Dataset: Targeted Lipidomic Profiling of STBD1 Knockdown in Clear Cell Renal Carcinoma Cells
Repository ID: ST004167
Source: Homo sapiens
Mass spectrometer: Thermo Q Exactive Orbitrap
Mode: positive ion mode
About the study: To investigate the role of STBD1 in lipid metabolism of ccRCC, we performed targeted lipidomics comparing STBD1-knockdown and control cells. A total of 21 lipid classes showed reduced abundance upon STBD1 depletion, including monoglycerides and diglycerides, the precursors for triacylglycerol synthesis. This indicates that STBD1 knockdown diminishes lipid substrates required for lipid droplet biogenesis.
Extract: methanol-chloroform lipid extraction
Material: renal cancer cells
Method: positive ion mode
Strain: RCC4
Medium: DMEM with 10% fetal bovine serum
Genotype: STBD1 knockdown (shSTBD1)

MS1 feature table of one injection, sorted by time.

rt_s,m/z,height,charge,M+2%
573,839.6274,4.2e5,-,-
573,1188.3725,3.5e5,2,-
573,756.5862,2.2e5,-,-
575,1594.1779,8.9e5,1,-
575,816.6095,4.9e5,1,-
575,804.5768,3.9e5,-,-
575,813.9727,2.8e5,-,-
575,1570.6727,2.7e5,-,-
576,738.5424,6.7e5,1,-
576,824.5579,5.7e5,-,-
576,1510.1224,5.4e5,1,-
576,551.5871,5.3e5,-,-
576,858.5972,4.2e5,1,-
576,416.4104,3.7e5,2,-
576,1556.2008,3.6e5,-,-
576,632.5686,3.5e5,-,-
576,1201.3785,2.4e5,2,-
578,772.5242,6.0e5,1,-
578,702.5400,4.6e5,-,-
578,341.3050,2.2e5,-,-
578,409.9041,2.2e5,-,-
578,1533.1088,1.7e5,-,-
579,555.5813,4.6e5,-,-
579,798.6297,2.8e5,-,-
579,573.5911,2.4e5,-,-
581,876.5711,6.0e5,1,-
581,850.5556,4.6e5,1,-
581,825.5603,4.1e5,-,-
582,820.5840,7.6e5,1,24
582,782.6045,4.8e5,1,-
582,548.5402,3.6e5,-,-
582,520.5820,3.2e5,-,-
582,564.5355,3.0e5,-,-
582,619.5663,1.3e5,-,-
584,546.5249,4.2e5,-,-
584,748.5269,3.1e5,-,-
584,586.5170,2.6e5,-,-
584,1599.2167,2.1e5,-,-
584,1522.0774,1.6e5,-,-
585,820.6463,7.7e5,1,-
585,1526.1148,6.7e5,1,55
585,888.6488,5.6e5,1,-
585,1478.1129,3.4e5,1,-
585,1500.0980,3.2e5,1,-
585,808.6170,2.8e5,-,-
585,657.5811,2.2e5,-,-
585,1549.1004,1.5e5,1,-
585,554.5875,1.5e5,-,-
587,759.6098,4.0e5,-,-
587,1484.0693,2.3e5,1,-
588,1462.0869,6.6e5,1,35
588,688.5281,6.1e5,1,17
588,1486.0843,4.6e5,-,-
588,809.6517,4.2e5,1,-
588,774.5417,2.9e5,-,-
588,1576.1280,2.7e5,1,-
588,817.7980,1.8e5,-,-
590,627.5358,8.9e5,1,-
590,721.5078,8.2e5,-,-
590,706.4960,7.4e5,-,-
590,1530.1495,7.2e5,1,65
590,1504.1334,5.9e5,1,-
590,701.4098,5.1e5,1,-
590,714.5436,3.0e5,-,-
590,638.6095,2.1e5,-,-
590,703.5759,1.8e5,-,-
590,914.6613,1.7e5,1,-
590,1556.0641,1.5e5,-,-
590,693.5644,1.1e5,-,-
591,1552.1314,4.1e5,1,-
591,1440.8940,3.8e5,1,-
591,816.5496,3.4e5,1,-
591,531.4984,2.7e5,2,-
591,1462.8750,2.7e5,-,-
591,653.5502,2.3e5,-,-
591,1562.1125,2.0e5,-,-
591,831.8143,1.4e5,-,-
591,1579.1528,1.4e5,1,-
591,1496.1026,1.0e5,-,-
593,758.6063,9.3e5,-,-
593,1510.0820,8.6e5,1,-
593,1534.0832,5.9e5,1,92
593,799.7865,4.1e5,1,-
593,845.6755,2.4e5,-,-
593,782.5101,2.1e5,-,-
593,792.6711,1.9e5,-,-
593,416.2147,1.2e5,-,-
593,718.5092,1.2e5,-,-
593,1519.1569,1.1e5,-,-
594,1285.8139,6.0e5,1,-
594,850.6318,3.0e5,1,-
594,630.6194,2.6e5,-,-
594,1123.9010,1.8e5,-,-
594,520.5816,1.5e5,-,-
596,788.5180,4.9e5,1,-
596,1574.1130,1.4e5,-,-
598,1103.0487,6.0e5,-,-
598,1237.8148,3.7e5,1,-
598,876.5708,2.7e5,1,-
598,1259.7971,2.7e5,-,-
598,578.4916,2.4e5,-,-
598,846.6368,2.3e5,1,-
598,584.5727,2.2e5,-,-
598,884.6149,1.7e5,-,-
598,876.6481,1.6e5,-,-
598,856.5056,1.4e5,-,-
598,858.5996,1.3e5,-,-
598,867.5444,8.1e4,-,-
598,1548.1020,7.8e4,-,-
598,866.5415,7.1e4,-,-
598,1600.1298,6.3e4,-,-
598,230.2477,6.0e4,-,-
599,771.5696,6.2e5,-,-
599,764.6389,2.2e5,1,29
599,522.5248,2.2e5,-,-
599,893.5598,7.1e4,-,-
599,728.5233,5.0e4,-,-
600,902.5866,1.5e5,1,-
600,803.0877,1.1e5,-,-
600,454.9224,8.4e4,-,-
600,394.3530,6.0e4,-,-
600,298.2458,5.8e4,-,-
600,619.5668,5.6e4,-,-
602,820.5234,3.6e5,1,-
602,490.4982,1.6e5,-,-
602,1559.1216,1.3e5,-,-
602,744.6603,1.1e5,-,-
602,1543.0925,9.2e4,1,-
602,385.2739,8.5e4,-,-
602,392.2915,8.4e4,-,-
602,805.5805,8.1e4,-,-
602,228.1956,7.9e4,-,-
602,355.2840,7.2e4,-,-
602,229.1433,4.6e4,-,-
603,860.6153,4.8e5,1,-
603,1552.1161,2.4e5,-,-
603,635.5406,1.7e5,1,-
603,1550.1529,1.5e5,-,-
603,1573.1375,1.3e5,-,-
603,854.5420,1.3e5,-,-
603,850.5703,1.2e5,1,-
603,806.5695,1.1e5,1,-
603,1594.1148,9.9e4,-,-
603,797.6549,7.5e4,-,-
603,888.5106,7.5e4,-,-
603,830.5927,7.1e4,-,-
603,508.2827,6.1e4,-,-
603,265.2160,5.9e4,-,-
603,868.6129,5.0e4,-,-
605,816.5876,3.0e5,1,-
605,640.6238,1.8e5,1,-
605,754.7281,1.1e5,-,-
605,881.5615,9.9e4,-,-
605,237.1847,7.3e4,-,-
605,749.5302,6.8e4,-,-
605,788.5501,5.3e4,-,-
605,250.9876,4.8e4,-,-
606,864.5714,3.5e5,1,-
606,508.5819,2.6e5,1,-
606,812.5543,2.6e5,1,-
606,538.5926,2.3e5,-,-
606,605.6346,2.2e5,-,-
606,834.5622,7.7e4,1,-
606,227.1275,6.4e4,-,-
606,241.1795,6.2e4,-,-
606,313.2373,3.7e4,-,-
608,730.6198,7.8e5,1,13
608,658.5410,3.0e5,1,-
608,758.5430,2.2e5,1,-
608,890.5868,2.1e5,1,-
608,838.5718,1.5e5,1,-
608,870.6349,1.3e5,1,-
608,286.2375,7.6e4,-,-
608,1521.2103,6.7e4,-,-
608,437.1937,4.3e4,-,-
609,574.5176,6.7e5,1,-
609,848.6534,6.3e5,1,14
609,792.5887,6.3e5,1,-
609,534.5251,6.2e5,1,-
609,552.5357,4.7e5,1,-
609,663.4961,2.8e5,1,-
609,1468.9269,2.4e5,1,-
609,828.6327,2.2e5,-,-
609,1490.9082,1.9e5,1,-
609,810.5602,1.7e5,1,-
609,607.5666,1.4e5,-,-
609,352.1082,8.9e4,-,-
609,783.0864,6.1e4,-,-
609,566.5508,5.0e4,-,-
609,1495.1945,4.9e4,-,-
609,338.0926,4.3e4,-,-
609,686.1996,4.2e4,-,-
609,384.3348,3.9e4,-,-
611,633.5823,6.2e5,1,8
611,715.7196,1.9e5,1,-
611,910.6383,1.5e5,1,-
611,893.6112,1.4e5,1,-
611,915.5946,1.3e5,-,-
611,774.0560,8.3e4,-,-
611,255.2316,6.4e4,-,-
